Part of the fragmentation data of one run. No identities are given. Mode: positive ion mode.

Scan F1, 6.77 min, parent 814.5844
184.074,"182"
245.155,"41"
337.251,"70"
353.247,"88"
355.262,"999"
356.266,"266"
371.259,"64"
373.266,"43"
389.266,"49"
464.283,"40"
501.353,"389"
502.356,"128"
761.539,"106"
762.536,"65"
814.585,"51"

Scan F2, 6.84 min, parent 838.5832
177.162,"41"
201.162,"41"
215.180,"42"
321.258,"52"
339.267,"140"
340.270,"42"
351.304,"46"
353.245,"55"
357.276,"47"
412.283,"55"
414.298,"999"
415.303,"280"
416.304,"42"
820.574,"56"

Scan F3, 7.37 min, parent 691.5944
350.301,"999"
351.305,"208"
364.280,"315"
365.282,"84"

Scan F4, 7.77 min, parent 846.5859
146.980,"11"
184.073,"100"
185.078,"8"
355.264,"15"
356.265,"6"
357.280,"5"
414.244,"5"
414.292,"14"
415.295,"15"
416.297,"8"
454.291,"66"
455.292,"21"
565.341,"10"
566.344,"7"
597.481,"9"
659.475,"5"
661.478,"6"
693.418,"7"
721.489,"7"
772.588,"5"
773.602,"6"
780.556,"14"
781.550,"5"
844.544,"12"
846.585,"999"

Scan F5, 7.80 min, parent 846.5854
146.980,"40"
184.073,"368"
355.262,"29"
356.264,"15"
378.301,"18"
381.315,"25"
414.296,"32"
415.252,"15"
415.304,"19"
454.290,"93"
455.295,"29"
565.326,"18"
597.482,"21"
678.456,"17"
721.427,"16"
721.491,"24"
773.604,"16"
780.553,"47"
781.535,"21"
782.571,"20"
844.482,"25"
844.565,"55"
844.615,"40"
846.586,"999"

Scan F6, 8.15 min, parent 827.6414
146.980,"108"
184.073,"999"
185.076,"54"
253.196,"51"
337.252,"59"
355.261,"161"
365.318,"128"
373.269,"42"
383.329,"58"
414.298,"56"
647.499,"125"
719.579,"319"
720.582,"162"
721.587,"44"
737.588,"316"
738.586,"137"
739.584,"44"
755.597,"164"
756.599,"92"
771.505,"48"
773.605,"92"

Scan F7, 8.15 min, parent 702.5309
184.073,"999"
185.078,"62"
209.129,"42"
227.142,"99"
319.240,"64"
335.234,"118"
337.251,"211"
338.254,"55"
353.248,"43"
410.266,"56"
412.284,"302"
413.287,"83"
428.283,"52"

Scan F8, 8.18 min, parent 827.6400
146.980,"109"
184.073,"999"
185.074,"73"
251.178,"59"
253.190,"83"
255.212,"88"
337.252,"100"
353.237,"61"
355.262,"215"
356.268,"77"
357.276,"57"
363.299,"83"
365.317,"187"
366.321,"61"
625.508,"58"
647.504,"115"
719.575,"773"
720.577,"425"
721.578,"119"
737.585,"694"
738.585,"405"
739.593,"107"
755.592,"415"
756.600,"259"
757.604,"72"
771.486,"72"
773.602,"233"
774.611,"135"

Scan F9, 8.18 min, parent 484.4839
364.302,"7"
441.339,"42"
442.333,"18"
481.363,"6"
482.345,"56"
482.472,"16"
484.485,"999"

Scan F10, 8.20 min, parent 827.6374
146.981,"80"
184.073,"999"
185.077,"77"
253.195,"107"
255.211,"102"
335.238,"60"
337.251,"110"
353.240,"72"
355.262,"340"
356.266,"72"
357.275,"56"
363.300,"98"
365.320,"309"
366.322,"100"
373.274,"107"
383.325,"130"
413.262,"97"
647.492,"112"
719.576,"734"
720.582,"436"
721.577,"111"
737.587,"779"
738.593,"345"
739.593,"108"
755.600,"456"
756.598,"233"
773.602,"239"
774.619,"111"

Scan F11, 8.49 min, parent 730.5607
158.080,"82"
159.117,"40"
184.073,"353"
199.149,"64"
209.132,"144"
213.164,"94"
225.164,"40"
227.142,"198"
227.179,"63"
319.240,"256"
320.241,"55"
337.250,"589"
338.255,"168"
412.283,"999"
413.286,"299"
414.290,"44"
430.292,"54"
727.532,"44"

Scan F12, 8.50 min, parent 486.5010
445.308,"65"
446.323,"18"
470.270,"10"
484.369,"14"
484.483,"171"
486.501,"999"

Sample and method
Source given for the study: animalia
Instrument: maXis
Preparation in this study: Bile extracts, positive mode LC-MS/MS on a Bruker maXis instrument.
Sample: material: bile; method: positive mode LC-MS/MS, maXis
Data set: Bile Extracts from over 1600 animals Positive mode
